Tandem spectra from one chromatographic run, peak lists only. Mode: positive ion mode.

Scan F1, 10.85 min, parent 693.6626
87.0446:16 101.0720:74 117.0904:9 226.9548:10 310.3105:16 327.3458:10 337.1029:13 420.8962:9 525.3373:9 527.6754:9 559.5223:11 593.5877:10 644.4374:9 675.4454:13 690.4679:27 690.9741:24 691.4561:100 691.5945:27

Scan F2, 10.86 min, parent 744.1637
81.0315:13 87.0433:26 99.0790:7 158.9624:10 175.1344:11 287.6974:8 337.1037:14 724.8251:10 725.5007:23 725.8356:10 726.1702:10 740.5139:9 740.5916:13 741.4886:12 741.5301:7 741.9922:15 742.5172:36 744.1644:100

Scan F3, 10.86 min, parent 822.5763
81.0344:6 117.0883:4 215.1424:7 233.1731:4 555.8784:4 615.5844:8 616.5789:5 785.5145:4 786.5211:4 798.5325:4 818.5645:5 819.6019:8 819.8979:4 820.2321:6 820.5816:12 820.9135:11 821.0526:8 822.5679:100

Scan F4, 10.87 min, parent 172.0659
130.0608:100 131.0661:7 132.0650:4

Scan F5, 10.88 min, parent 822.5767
87.0417:13 90.9745:6 137.1198:7 200.1252:8 226.9467:7 291.2220:6 381.2697:6 583.3998:6 641.4329:6 738.4942:6 819.2512:8 819.5895:7 820.2292:26 820.5601:21 820.6782:10 820.9077:11 821.0251:9 822.5670:100

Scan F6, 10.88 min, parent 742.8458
81.0315:37 87.0448:100 99.0792:45 115.0738:27 200.9516:23 229.1466:46 238.1489:32 307.7055:28 353.9011:26 615.5833:32 626.4110:25 670.1900:30 728.8176:38 729.1648:22 739.4886:29 739.6022:39 740.6177:33 742.8527:69

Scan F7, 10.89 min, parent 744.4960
81.0320:16 87.0444:23 205.9904:8 226.9539:8 365.1355:8 377.0403:7 475.2827:8 681.9683:6 710.0663:6 724.5029:6 725.8387:13 726.1735:11 741.4772:6 741.5179:7 741.9848:7 742.5229:32 742.8456:33 744.5015:100

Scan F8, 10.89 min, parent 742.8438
87.0434:100 99.0819:50 175.1276:34 186.1261:38 203.1304:58 226.9565:25 246.8157:28 316.2054:30 623.0874:24 719.4890:26 725.5289:24 729.1715:27 739.4880:60 739.5507:33 739.5936:66 740.8602:37 741.1963:30 742.8376:61

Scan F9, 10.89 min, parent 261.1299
90.9764:9 115.9655:5 183.1023:5 218.1846:3 232.9634:3 259.1326:3 261.1324:100

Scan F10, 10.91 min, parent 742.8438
81.0318:22 87.0427:49 200.1196:19 226.9475:23 337.1096:20 341.1930:23 365.2479:19 417.2383:21 725.8192:20 729.1505:26 739.0264:20 739.4842:18 739.6161:38 739.7100:19 740.5408:18 740.6028:43 741.1900:40 742.8493:100

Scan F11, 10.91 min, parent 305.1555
91.0520:4 114.0633:6 170.9804:3 214.2355:3 235.0570:3 241.8812:4 269.1327:3 303.1411:11 305.1567:100

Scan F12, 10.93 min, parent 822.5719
81.0295:5 101.0701:6 337.1013:6 371.7493:5 420.6731:5 632.4435:4 685.4352:8 737.4984:6 751.6146:5 785.5195:10 797.2347:5 803.2187:4 819.9052:12 820.2382:17 820.5623:33 820.9221:21 821.0538:6 822.5735:100

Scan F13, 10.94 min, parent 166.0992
83.0574:4 84.0448:3 107.0095:4 124.0551:5 124.0869:55 125.0684:14 125.0881:8 154.9407:3 166.0977:100

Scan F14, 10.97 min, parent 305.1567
80.0530:3 90.9757:2 113.0606:7 143.0456:2 177.0284:3 212.8808:3 213.2334:3 303.1413:6 305.1569:100

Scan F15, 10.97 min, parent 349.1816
138.0624:5 151.0940:7 184.8623:5 184.9866:4 257.9695:3 280.9960:4 291.1902:6 309.2653:5 318.3472:7 323.0062:3 333.2907:4 347.1320:6 347.1714:5 347.2131:4 349.1790:100

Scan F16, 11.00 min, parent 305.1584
80.9457:2 90.9753:3 91.0538:2 93.9843:2 193.8881:2 213.0064:2 213.2468:2 213.8874:2 238.9565:4 303.1035:3 303.1595:5 303.2118:2 305.1564:100

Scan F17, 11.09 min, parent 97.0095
74.9346:10 77.9998:13 86.0051:7 87.0015:44 88.0037:57 95.0135:14 97.0095:100

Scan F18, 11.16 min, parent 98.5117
77.9981:5 86.0089:7 87.0038:100 90.9480:12 95.0111:3 96.0095:69 97.0087:19

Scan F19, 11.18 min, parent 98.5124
80.9724:5 86.0051:6 87.0044:100 88.0030:13 90.9449:4 95.0123:7 96.0089:79 97.0092:22

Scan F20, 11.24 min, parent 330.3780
118.9188:5 148.9531:4 149.0601:100 184.8794:5 190.8688:4 202.8720:6 250.8807:9 262.8918:4 264.8716:16 265.8880:4 268.8888:13 277.9677:6 282.8527:5 282.8843:30 283.8806:5 285.8910:6 286.8901:4 297.0672:5

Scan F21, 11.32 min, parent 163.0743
77.0379:9 80.9451:8 99.9430:7 105.0321:50 106.0376:11 113.9652:5 117.9780:6 122.9601:8 131.9768:10 133.9862:6 135.9958:6 140.0309:6 143.9579:10 144.0006:14 163.0710:100

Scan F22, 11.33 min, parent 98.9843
80.9760:2 87.0042:25 87.1059:2 88.0059:2 96.0104:18 97.0093:2 97.0263:2 98.9840:100

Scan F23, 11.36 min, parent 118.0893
76.9350:5 105.0154:9 112.9541:5 118.0861:100

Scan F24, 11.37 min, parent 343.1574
98.9839:7 105.0321:25 162.8239:4 163.0746:100 164.0769:20 216.8936:3 227.0349:3 257.9164:3 300.8860:5 305.3568:3 306.8490:6 307.3480:3 313.8787:4 314.3578:3 315.8958:3 319.3736:4 328.8572:3 329.8851:3

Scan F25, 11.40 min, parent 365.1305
105.0351:76 149.0573:57 243.0997:64 247.2189:69 270.9009:93 275.8555:60 287.8602:74 288.8674:57 294.9423:67 316.8711:100 322.8319:95 328.3634:83 333.8973:79 337.8777:57 341.2956:76 343.3681:76 348.3620:55 356.8722:55

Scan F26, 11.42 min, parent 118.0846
74.9563:7 85.9445:5 89.9621:4 94.9465:12 96.0144:7 118.0861:100

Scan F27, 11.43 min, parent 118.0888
74.9362:6 74.9531:6 76.9321:4 96.0100:7 99.9478:6 118.0859:100

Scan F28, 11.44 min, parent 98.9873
80.9734:3 87.0039:18 91.0798:2 96.0111:15 97.0108:9 98.9835:100

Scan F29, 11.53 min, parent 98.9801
80.9721:3 87.0040:29 90.9471:3 96.0085:30 97.0129:5 98.9833:100

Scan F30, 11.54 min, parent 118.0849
94.9399:4 118.0851:100

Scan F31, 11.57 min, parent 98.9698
80.9702:12 87.0043:100 90.9478:10 96.0092:58 97.0036:13

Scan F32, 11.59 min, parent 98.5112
87.0040:100 96.0106:48

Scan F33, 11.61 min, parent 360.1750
105.0317:13 163.0738:100 164.0540:4 164.0790:6 231.8691:5 241.0170:4 249.8728:7 262.8919:10 264.7774:5 267.8705:5 285.8948:4 287.8805:7 294.8626:5 313.8849:5 314.8799:8 332.8849:7 335.0159:6 338.8568:5

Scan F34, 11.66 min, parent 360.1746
105.0331:49 162.9709:7 163.0757:100 164.0821:13 234.9108:7 252.9137:7 262.8878:9 266.8959:7 270.9342:12 285.8890:11 308.3372:8 308.9706:6 314.8775:20 316.8885:8 325.8300:7 336.9056:7 338.8613:6 355.3382:8

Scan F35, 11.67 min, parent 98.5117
77.9990:19 87.0038:100 96.0093:47 97.0085:12

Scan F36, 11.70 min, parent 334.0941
105.0348:15 149.0331:5 149.0600:100 150.0616:21 216.8911:3 244.0480:4 248.9097:3 252.9171:4 268.8918:6 281.8925:4 319.8927:3 330.1585:3 330.8426:11

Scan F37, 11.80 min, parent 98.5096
78.0005:29 80.9634:20 87.0032:54 88.0061:21 90.9473:16 96.0092:100 96.8990:21

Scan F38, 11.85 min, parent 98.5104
86.0067:31 87.0078:100 90.9445:12 96.0081:35

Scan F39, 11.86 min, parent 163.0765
105.0342:19 106.0329:12 118.9653:8 134.9954:6 163.0751:100

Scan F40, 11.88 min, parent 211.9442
81.0696:5 105.0306:27 133.0502:10 135.1092:10 136.9301:7 137.9606:6 143.9965:6 149.0264:6 149.0572:100 150.0686:9 161.0600:6 171.9050:5 172.9681:5 180.9136:5 193.0886:6 193.9290:5 195.1226:5 200.9371:6

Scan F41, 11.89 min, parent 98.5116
74.9337:11 80.9737:16 87.0048:88 95.0138:39 96.0087:100 96.1159:19 97.0066:14

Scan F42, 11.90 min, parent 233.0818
105.0385:15 106.8771:6 113.9653:5 116.9978:6 118.9424:5 128.9802:4 138.9677:8 167.1123:9 170.9167:6 176.1133:4 178.9425:7 179.9229:5 188.9263:6 193.9299:4 211.9504:16 218.0688:11 218.9353:9 233.0788:100

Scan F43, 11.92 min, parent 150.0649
77.0382:12 78.0357:9 105.0320:100 106.0335:9 107.0456:7 107.9522:9 122.0147:9 128.0193:8 144.9794:10 150.0624:92

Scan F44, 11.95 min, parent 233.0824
105.0318:24 110.9697:8 130.0044:6 155.9771:8 160.9549:8 170.9616:10 188.9234:14 191.9878:8 197.0172:6 197.0770:6 211.9414:7 215.0257:17 218.0751:18 224.8323:7 233.0808:100

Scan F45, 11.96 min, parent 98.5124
81.9573:10 87.0040:75 96.0098:100

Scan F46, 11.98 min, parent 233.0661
105.0325:80 144.9835:41 150.9870:42 168.9143:25 170.9148:24 188.9194:41 192.9725:33 193.9330:23 197.0113:90 204.9639:29 206.9364:22 209.0685:34 210.9913:28 211.9427:100 215.0181:22 218.0728:25 227.9605:25

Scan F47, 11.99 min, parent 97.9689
77.9981:26 87.0038:44 90.9466:29 96.0086:100

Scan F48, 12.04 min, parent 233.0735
105.0331:60 105.0610:45 113.9627:40 150.9805:48 163.9864:55 168.9989:100 178.9966:60 190.0132:45 209.0546:79 211.9443:74 215.0298:57 220.1297:52

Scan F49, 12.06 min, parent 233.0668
105.0329:25 106.0391:37 172.9535:45 188.9170:36 192.0494:30 193.9344:100 209.0594:49 221.9627:37 227.9660:39

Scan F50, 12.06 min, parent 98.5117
87.0064:45 90.9461:36 96.0088:100 97.0096:22

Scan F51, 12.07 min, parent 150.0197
105.0319:100 106.0358:24 128.0230:7 132.0012:8 137.9853:14 150.0202:27

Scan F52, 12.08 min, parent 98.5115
74.9441:8 84.1193:17 87.0036:100 88.0067:17 90.9464:11 96.0094:90 97.0082:18

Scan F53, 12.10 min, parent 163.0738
84.9618:6 91.0535:6 104.9990:7 105.0319:26 106.0100:6 117.9790:10 135.9904:5 139.9790:10 145.0421:4 147.9790:7 151.9935:4 157.0196:4 158.0139:5 163.0750:100

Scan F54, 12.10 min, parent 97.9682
86.0107:85 87.0034:100 95.0153:52

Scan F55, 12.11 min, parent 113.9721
89.9990:6 90.9467:100 95.0087:5 100.9418:6 108.9580:28

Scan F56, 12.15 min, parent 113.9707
90.9482:100 95.0881:6 100.9429:5 106.9626:7 108.9578:25 111.0396:4

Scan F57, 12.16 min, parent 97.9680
77.9998:38 86.0048:17 95.0090:25 95.0339:23 96.0083:100

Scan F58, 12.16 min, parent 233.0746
105.0321:100 151.1104:25 178.9706:47 193.9290:24 208.9394:29 209.0820:25 209.9425:29 211.9146:39 211.9373:29 215.0252:26 218.0763:49 228.9153:41

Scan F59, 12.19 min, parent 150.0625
99.0025:5 105.0318:62 110.0108:11 126.0408:10 132.0116:6 132.0723:10 139.9653:7 140.9537:9 144.9799:7 146.0305:7 150.0621:100

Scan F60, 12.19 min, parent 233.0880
105.0312:33 160.9734:32 162.9906:28 165.0662:67 168.9210:42 170.9118:58 195.8161:56 208.9084:56 209.0027:28 209.0698:100 210.9179:54 211.9356:79 215.0212:88 218.0719:60 227.0812:58

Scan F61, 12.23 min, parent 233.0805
95.0499:9 105.0322:22 114.9710:8 118.9411:8 130.9424:9 163.0827:7 173.0509:7 178.9076:8 199.0103:9 208.9686:6 209.0654:13 211.9389:18 215.0218:35 216.0224:9 217.0798:8 218.0717:10 219.9402:6 233.0786:100

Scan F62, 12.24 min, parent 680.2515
105.0341:5 149.0564:4 243.0975:4 270.8211:4 337.1060:58 338.1176:14 344.9848:4 365.1370:100 366.0831:4 366.1364:17 367.1471:7 398.4536:5 408.8105:4 429.6891:6 552.7655:6 564.2697:6 595.1827:5 677.5913:5

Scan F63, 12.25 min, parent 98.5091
78.0006:15 87.0046:100 88.0235:13 90.9490:8 96.0103:45 96.1104:7 97.0079:16

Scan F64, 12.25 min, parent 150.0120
77.0390:33 105.0334:100 122.0192:9 126.9751:11 127.0426:10 132.0033:8 142.0208:9 144.9868:6 150.0137:25

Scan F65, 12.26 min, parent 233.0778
96.0498:7 105.0351:11 160.0743:3 160.9136:4 168.9230:4 178.9960:7 190.9606:8 191.9303:8 192.9995:10 208.8412:4 209.0616:12 209.9460:9 211.9409:6 227.0115:4 229.9324:5 229.9486:7 233.0761:100

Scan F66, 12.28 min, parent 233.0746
105.0347:29 134.9183:28 148.9872:18 170.9169:15 179.0046:22 183.0777:21 183.1020:17 190.9637:19 191.9351:25 197.0139:18 209.0649:100 211.9395:97 213.9137:18 215.0199:19 215.9902:17 218.0684:82 221.9612:20 231.0833:16

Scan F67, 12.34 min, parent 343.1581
105.0341:40 149.0586:6 163.0752:100 164.0810:16 220.9175:3 246.9172:3 266.8853:3 299.9462:4 322.3960:4 330.2877:5 333.0080:3 341.2712:4

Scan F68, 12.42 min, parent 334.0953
95.0496:4 99.1139:4 105.0333:11 149.0591:100 150.0628:17 215.0359:3 290.8786:3 315.1180:4 320.9832:3

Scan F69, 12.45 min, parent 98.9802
87.0032:100 88.0094:26 96.0076:49 97.0122:24

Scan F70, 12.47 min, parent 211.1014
105.0331:29 116.9148:9 125.9848:5 149.0577:100 152.0209:12 167.9885:8 168.0041:8 180.0704:8 181.9573:6 188.9205:5 189.9962:4 193.9266:5 194.1182:6

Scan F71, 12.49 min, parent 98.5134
87.0048:100 88.0244:10 96.0084:79

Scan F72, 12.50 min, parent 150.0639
99.0021:19 104.0112:14 105.0323:100 122.0199:14 126.9736:16 127.0002:12 128.0193:25 131.9276:18 131.9998:12 133.1027:13 150.0640:78

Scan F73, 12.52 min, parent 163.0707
77.0374:14 97.9663:10 104.0576:11 105.0338:100 106.0379:12 115.9708:11 117.0531:24 119.0176:13 122.0422:18 138.9839:10 143.9566:7 143.9944:14 144.9951:11

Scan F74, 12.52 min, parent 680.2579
154.0960:5 160.9946:6 301.1389:6 337.1080:55 338.1062:15 365.0775:9 365.0986:12 365.1353:100 365.3109:6 366.1351:28 398.7743:7 439.7119:6 482.7463:8 491.8990:7 529.6686:5 576.8922:8 635.6349:6 661.6557:6

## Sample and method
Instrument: maXis
Run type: blank
Study: Danone fermentation study
Repository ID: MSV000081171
